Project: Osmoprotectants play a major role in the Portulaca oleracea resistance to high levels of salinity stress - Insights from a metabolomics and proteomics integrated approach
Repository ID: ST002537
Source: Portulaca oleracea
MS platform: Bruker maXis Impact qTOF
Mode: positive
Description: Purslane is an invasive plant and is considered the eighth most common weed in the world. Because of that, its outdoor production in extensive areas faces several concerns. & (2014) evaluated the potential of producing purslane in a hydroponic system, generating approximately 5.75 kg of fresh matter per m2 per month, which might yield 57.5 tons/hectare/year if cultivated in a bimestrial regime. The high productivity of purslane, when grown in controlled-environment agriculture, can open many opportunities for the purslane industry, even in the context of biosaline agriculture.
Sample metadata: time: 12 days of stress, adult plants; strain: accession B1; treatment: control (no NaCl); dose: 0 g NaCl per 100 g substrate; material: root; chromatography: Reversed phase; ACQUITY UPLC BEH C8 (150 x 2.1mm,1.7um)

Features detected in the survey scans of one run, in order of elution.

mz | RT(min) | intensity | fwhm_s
894.316 | 13.82 | 6.8e2 | 5
309.942 | 13.83 | 1.2e3 | 2
546.922 | 13.83 | 1.0e3 | 3
470.331 | 13.84 | 1.1e3 | 75
523.863 | 13.84 | 1.1e3 | 7
739.201 | 13.84 | 1.0e3 | 12
308.934 | 13.84 | 1.0e3 | 2
473.826 | 13.84 | 9.3e2 | 6
587.354 | 13.85 | 1.0e3 | 7
778.231 | 13.85 | 9.2e2 | 13
836.607 | 13.85 | 8.0e2 | 13
468.388 | 13.87 | 7.2e2 | 18
344.227 | 13.88 | 8.5e2 | 14
758.883 | 13.88 | 8.5e2 | 3
1041.742 | 13.88 | 7.2e2 | 3
855.952 | 13.89 | 6.8e2 | 3
424.895 | 13.89 | 8.4e2 | 22
719.855 | 13.89 | 8.0e2 | 5
433.331 | 13.90 | 1.0e3 | 18
368.425 | 13.90 | 7.8e2 | 8
797.912 | 13.91 | 8.0e2 | 17
913.660 | 13.91 | 7.6e2 | 4
983.699 | 13.91 | 7.2e2 | 11
436.277 | 13.92 | 1.2e3 | 132
388.253 | 13.92 | 9.5e2 | 10
360.322 | 13.92 | 7.4e2 | 14
722.516 | 13.94 | 7.0e2 | 4
486.306 | 13.94 | 8.3e2 | 6
300.895 | 13.95 | 1.1e3 | 15
836.271 | 13.95 | 9.7e2 | 7
681.492 | 13.98 | 1.2e3 | 8
505.853 | 13.98 | 1.1e3 | 65
361.027 | 13.98 | 1.0e3 | 2
810.078 | 13.98 | 9.0e2 | 8
300.930 | 13.98 | 8.4e2 | 7
933.009 | 13.98 | 6.8e2 | 4
489.806 | 13.99 | 1.0e3 | 4
369.350 | 13.99 | 8.2e2 | 4
758.884 | 13.99 | 9.0e2 | 4
521.527 | 13.99 | 8.4e2 | 9
642.798 | 13.99 | 8.1e2 | 4
473.828 | 13.99 | 7.8e2 | 11
655.620 | 14.00 | 1.3e3 | 15
813.654 | 14.00 | 1.3e3 | 13
875.302 | 14.00 | 8.9e2 | 13
797.243 | 14.01 | 9.1e2 | 6
662.146 | 14.01 | 7.2e2 | 6
719.855 | 14.01 | 6.9e2 | 4
549.407 | 14.02 | 1.1e3 | 5
868.119 | 14.02 | 9.3e2 | 23
660.576 | 14.02 | 7.8e2 | 9
874.968 | 14.03 | 7.8e2 | 6
926.161 | 14.03 | 7.0e2 | 7
758.219 | 14.03 | 6.9e2 | 8
722.517 | 14.04 | 8.1e2 | 2
894.314 | 14.04 | 7.2e2 | 5
481.497 | 14.06 | 9.9e2 | 7
1013.227 | 14.06 | 6.8e2 | 7
324.152 | 14.07 | 1.1e3 | 41
777.896 | 14.08 | 1.1e3 | 9
855.618 | 14.08 | 7.8e2 | 17
308.192 | 14.08 | 7.5e2 | 7
383.367 | 14.09 | 9.4e2 | 4
983.702 | 14.09 | 7.3e2 | 3
482.404 | 14.09 | 9.6e2 | 23
468.388 | 14.09 | 8.6e2 | 27
327.078 | 14.09 | 7.2e2 | 5
778.564 | 14.09 | 7.0e2 | 7
505.853 | 14.10 | 9.2e2 | 35
430.912 | 14.10 | 8.4e2 | 23
297.242 | 14.10 | 8.4e2 | 3
406.329 | 14.10 | 7.6e2 | 8
810.077 | 14.11 | 8.2e2 | 19
868.122 | 14.11 | 7.3e2 | 2
353.265 | 14.12 | 7.3e2 | 10
839.099 | 14.13 | 9.1e2 | 31
778.231 | 14.14 | 1.0e3 | 23
720.189 | 14.14 | 8.2e2 | 9
550.628 | 14.14 | 8.1e2 | 9
933.009 | 14.14 | 7.4e2 | 5
758.552 | 14.14 | 6.9e2 | 3
955.182 | 14.16 | 8.4e2 | 12
306.894 | 14.17 | 9.5e2 | 38
523.864 | 14.17 | 8.8e2 | 17
780.555 | 14.18 | 9.4e2 | 43
681.159 | 14.18 | 7.5e2 | 3
361.028 | 14.19 | 9.3e2 | 19
797.578 | 14.19 | 9.0e2 | 9
868.623 | 14.19 | 7.9e2 | 3
758.218 | 14.20 | 9.3e2 | 12
984.203 | 14.20 | 8.6e2 | 6
835.938 | 14.20 | 6.8e2 | 4
847.677 | 14.21 | 1.1e3 | 14
339.345 | 14.21 | 1.1e3 | 10
719.856 | 14.21 | 7.8e2 | 11
1071.266 | 14.21 | 7.2e2 | 6
367.112 | 14.22 | 1.0e3 | 23
438.378 | 14.22 | 7.3e2 | 5
424.895 | 14.23 | 1.3e3 | 10
732.654 | 14.23 | 1.3e3 | 13
300.895 | 14.23 | 1.1e3 | 24
473.827 | 14.24 | 8.7e2 | 4
778.563 | 14.24 | 8.5e2 | 6
896.639 | 14.24 | 8.4e2 | 20
751.537 | 14.24 | 8.0e2 | 4
844.728 | 14.24 | 7.8e2 | 8
680.634 | 14.24 | 7.5e2 | 4
758.883 | 14.24 | 1.2e3 | 40
722.514 | 14.24 | 1.0e3 | 11
1042.246 | 14.24 | 9.2e2 | 6
983.701 | 14.25 | 8.3e2 | 6
781.059 | 14.26 | 8.2e2 | 13
571.388 | 14.26 | 7.0e2 | 3
1013.224 | 14.27 | 9.6e2 | 6
661.812 | 14.27 | 8.1e2 | 8
1521.965 | 14.27 | 7.6e2 | 13
507.514 | 14.28 | 7.4e2 | 6
867.618 | 14.29 | 9.6e2 | 7
816.590 | 14.29 | 9.3e2 | 6
430.912 | 14.29 | 8.0e2 | 5
341.305 | 14.29 | 7.9e2 | 4
409.382 | 14.30 | 9.8e2 | 13
706.648 | 14.30 | 7.9e2 | 10
369.349 | 14.30 | 7.7e2 | 9
654.331 | 14.30 | 7.4e2 | 12
727.577 | 14.32 | 1.2e3 | 14
1222.987 | 14.33 | 6.8e2 | 6
420.318 | 14.34 | 8.6e2 | 5
955.183 | 14.34 | 1.1e3 | 13
728.580 | 14.34 | 9.5e2 | 13
550.628 | 14.35 | 8.0e2 | 11
809.576 | 14.35 | 7.9e2 | 14
838.597 | 14.36 | 8.0e2 | 9
642.465 | 14.37 | 1.0e3 | 6
720.189 | 14.37 | 9.5e2 | 5
722.515 | 14.37 | 8.9e2 | 5
438.378 | 14.37 | 8.4e2 | 11
367.113 | 14.38 | 1.0e3 | 22
751.535 | 14.39 | 8.9e2 | 5
777.895 | 14.39 | 8.8e2 | 9
424.897 | 14.39 | 8.4e2 | 8
913.660 | 14.39 | 7.8e2 | 4
797.578 | 14.39 | 7.8e2 | 11
486.306 | 14.39 | 8.2e2 | 3
780.555 | 14.40 | 7.3e2 | 9
816.924 | 14.40 | 6.8e2 | 18
339.345 | 14.42 | 1.3e3 | 10
482.404 | 14.42 | 8.3e2 | 19
1012.722 | 14.42 | 7.3e2 | 7
433.331 | 14.43 | 8.2e2 | 9
522.596 | 14.43 | 8.2e2 | 14
778.564 | 14.43 | 7.1e2 | 7
536.437 | 14.44 | 1.1e3 | 30
926.162 | 14.44 | 9.2e2 | 10
1042.246 | 14.44 | 7.6e2 | 10
344.229 | 14.44 | 7.8e2 | 6
868.121 | 14.46 | 8.7e2 | 3
722.514 | 14.47 | 9.5e2 | 2
681.495 | 14.47 | 8.7e2 | 5
308.193 | 14.47 | 6.9e2 | 16
430.912 | 14.48 | 1.1e3 | 17
874.967 | 14.49 | 1.0e3 | 4
706.648 | 14.49 | 9.7e2 | 12
758.220 | 14.49 | 6.9e2 | 2
424.895 | 14.50 | 8.4e2 | 12
809.578 | 14.50 | 7.8e2 | 2
369.351 | 14.50 | 7.4e2 | 5
470.332 | 14.51 | 1.0e3 | 36
855.621 | 14.51 | 7.8e2 | 10
388.254 | 14.51 | 7.4e2 | 6
693.494 | 14.51 | 6.8e2 | 6
838.599 | 14.52 | 9.5e2 | 4
836.272 | 14.52 | 9.2e2 | 3
983.703 | 14.53 | 8.6e2 | 11
387.985 | 14.54 | 7.3e2 | 5
536.437 | 14.56 | 1.1e3 | 30
816.925 | 14.56 | 7.8e2 | 4
901.720 | 14.56 | 7.3e2 | 4
297.241 | 14.57 | 8.5e2 | 3
739.537 | 14.57 | 6.9e2 | 6
751.536 | 14.57 | 6.7e2 | 5
700.841 | 14.58 | 9.9e2 | 28
344.226 | 14.58 | 9.5e2 | 3
810.076 | 14.58 | 9.5e2 | 7
777.896 | 14.58 | 7.0e2 | 5
955.182 | 14.58 | 7.9e2 | 6
867.618 | 14.59 | 7.9e2 | 6
306.894 | 14.60 | 1.2e3 | 11
913.662 | 14.61 | 7.9e2 | 5
792.706 | 14.62 | 7.6e2 | 8
654.329 | 14.62 | 6.9e2 | 15
984.205 | 14.63 | 9.8e2 | 11
433.332 | 14.63 | 8.9e2 | 13
1521.965 | 14.63 | 7.5e2 | 4
327.007 | 14.64 | 1.2e3 | 95
778.231 | 14.65 | 1.1e3 | 42
780.556 | 14.65 | 9.0e2 | 11
809.576 | 14.65 | 7.8e2 | 6
954.684 | 14.65 | 7.2e2 | 9
388.252 | 14.65 | 7.1e2 | 6
